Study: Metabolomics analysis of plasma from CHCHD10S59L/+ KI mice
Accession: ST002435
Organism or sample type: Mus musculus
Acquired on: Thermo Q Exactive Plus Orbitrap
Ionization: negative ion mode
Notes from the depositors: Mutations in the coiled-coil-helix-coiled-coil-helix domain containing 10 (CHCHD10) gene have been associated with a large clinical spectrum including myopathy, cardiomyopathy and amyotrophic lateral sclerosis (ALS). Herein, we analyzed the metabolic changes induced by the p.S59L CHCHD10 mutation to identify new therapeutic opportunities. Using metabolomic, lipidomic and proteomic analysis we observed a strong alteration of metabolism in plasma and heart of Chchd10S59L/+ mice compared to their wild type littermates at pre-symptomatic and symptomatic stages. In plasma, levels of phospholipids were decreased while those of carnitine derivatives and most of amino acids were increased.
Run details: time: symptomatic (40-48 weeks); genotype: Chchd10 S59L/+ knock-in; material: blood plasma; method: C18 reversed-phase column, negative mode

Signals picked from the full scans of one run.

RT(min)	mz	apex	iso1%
0.59	315.864	1.9e5	-
0.59	376.784	1.8e5	-
0.60	163.941	6.2e5	-
0.60	118.932	4.4e5	-
0.60	381.787	2.7e5	-
0.60	309.857	1.0e6	-
0.60	278.854	7.4e5	-
0.60	233.856	3.8e5	-
0.60	146.923	3.0e5	-
0.60	100.932	2.1e5	-
0.60	420.842	1.9e5	-
0.61	187.850	2.1e5	15
0.61	259.856	4.7e5	-
0.61	251.822	2.6e5	-
0.61	257.914	2.3e5	-
0.61	469.782	2.2e5	-
0.62	179.936	6.5e5	-
0.62	189.850	4.7e5	-
0.62	233.947	2.3e5	-
0.64	439.815	2.0e5	-
0.64	391.810	3.7e5	16
0.64	184.903	3.6e5	21
0.64	347.837	3.5e5	34
0.64	363.815	2.4e5	-
0.64	423.837	1.6e5	32
0.65	230.909	1.1e6	24
0.65	322.887	5.9e5	-
0.65	482.812	5.1e5	13
0.65	148.949	4.1e5	-
0.65	466.835	3.3e5	22
0.65	166.924	2.5e5	-
0.65	247.886	2.3e5	-
0.65	508.737	2.2e5	-
0.65	273.911	1.8e5	-
0.65	596.793	1.7e5	-
0.65	431.789	1.6e5	37
0.65	318.817	1.5e5	-
0.65	389.887	4.6e5	32
0.65	360.867	4.1e5	27
0.65	308.907	3.7e5	-
